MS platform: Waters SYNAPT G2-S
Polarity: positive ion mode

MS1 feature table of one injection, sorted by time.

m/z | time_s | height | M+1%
474.457 | 159 | 4.3e2 | -
335.338 | 159 | 3.8e2 | -
543.562 | 159 | 2.5e2 | -
360.387 | 160 | 2.3e2 | -
837.223 | 161 | 5.0e2 | -
403.102 | 161 | 2.4e2 | -
526.423 | 161 | 2.2e2 | -
394.435 | 162 | 3.6e2 | -
357.065 | 162 | 2.4e2 | -
663.440 | 162 | 2.3e2 | -
420.233 | 162 | 2.3e2 | -
416.031 | 162 | 2.2e2 | -
242.281 | 162 | 2.1e2 | -
352.121 | 163 | 3.7e2 | -
334.132 | 163 | 3.6e2 | -
403.406 | 163 | 3.0e2 | -
331.056 | 163 | 2.5e2 | -
679.431 | 163 | 2.4e2 | -
423.467 | 163 | 2.3e2 | -
144.099 | 164 | 4.7e2 | -
360.331 | 164 | 2.8e2 | -
282.046 | 165 | 2.1e2 | -
180.098 | 166 | 2.2e2 | -
706.113 | 168 | 2.6e2 | -
503.326 | 168 | 2.2e2 | -
335.335 | 169 | 4.8e2 | -
780.147 | 169 | 4.6e2 | -
280.093 | 169 | 2.3e2 | -
332.971 | 170 | 2.6e2 | -
357.062 | 170 | 2.4e2 | -
306.303 | 171 | 3.9e2 | -
346.305 | 171 | 3.3e2 | -
346.341 | 171 | 3.1e2 | -
666.571 | 171 | 3.0e2 | -
199.177 | 171 | 3.0e2 | -
385.286 | 171 | 2.1e2 | -
326.961 | 172 | 2.8e2 | -
312.151 | 172 | 2.8e2 | -
615.445 | 172 | 2.4e2 | -
221.081 | 172 | 2.2e2 | -
489.309 | 173 | 2.6e2 | -
237.229 | 173 | 2.5e2 | -
295.124 | 173 | 2.5e2 | -
282.048 | 173 | 2.4e2 | -
538.154 | 174 | 3.5e2 | -
327.377 | 174 | 2.6e2 | -
725.217 | 174 | 2.4e2 | -
460.471 | 175 | 5.1e2 | -
474.459 | 175 | 4.1e2 | -
242.281 | 175 | 2.8e2 | -
707.110 | 176 | 3.1e2 | -
531.522 | 176 | 2.3e2 | -
342.012 | 176 | 2.2e2 | -
149.024 | 177 | 4.7e2 | -
195.182 | 177 | 2.1e2 | -
763.206 | 178 | 5.0e2 | -
762.196 | 178 | 4.8e2 | -
171.146 | 178 | 4.6e2 | -
637.460 | 178 | 3.7e2 | -
600.459 | 178 | 2.9e2 | -
326.962 | 180 | 2.7e2 | -
802.241 | 181 | 4.3e2 | -
523.591 | 181 | 2.4e2 | -
361.068 | 181 | 2.2e2 | -
253.223 | 181 | 2.2e2 | -
302.099 | 181 | 2.1e2 | -
277.101 | 182 | 3.2e2 | -
533.339 | 182 | 2.7e2 | -
516.536 | 183 | 4.9e2 | -
148.995 | 183 | 3.6e2 | -
430.434 | 183 | 3.3e2 | -
613.163 | 183 | 2.7e2 | -
522.592 | 184 | 3.5e2 | -
708.117 | 184 | 2.9e2 | -
542.552 | 184 | 2.9e2 | -
286.306 | 184 | 2.4e2 | -
104.991 | 185 | 2.6e2 | -
616.397 | 186 | 3.9e2 | -
571.589 | 186 | 3.9e2 | -
178.131 | 186 | 2.9e2 | -
489.310 | 186 | 2.8e2 | -
332.942 | 186 | 2.7e2 | -
352.208 | 186 | 2.6e2 | -
301.281 | 186 | 2.2e2 | -
547.351 | 186 | 2.2e2 | -
209.150 | 188 | 3.9e2 | -
294.170 | 188 | 2.7e2 | -
253.226 | 188 | 2.7e2 | -
207.029 | 188 | 2.2e2 | -
278.097 | 189 | 3.2e2 | -
214.249 | 189 | 2.6e2 | -
324.181 | 189 | 2.5e2 | -
556.432 | 189 | 2.2e2 | -
395.161 | 190 | 2.8e2 | -
332.301 | 191 | 2.9e2 | -
783.144 | 191 | 2.7e2 | -
422.468 | 192 | 2.5e2 | -
836.212 | 193 | 4.7e2 | -
416.031 | 193 | 2.8e2 | -
393.244 | 193 | 2.6e2 | -
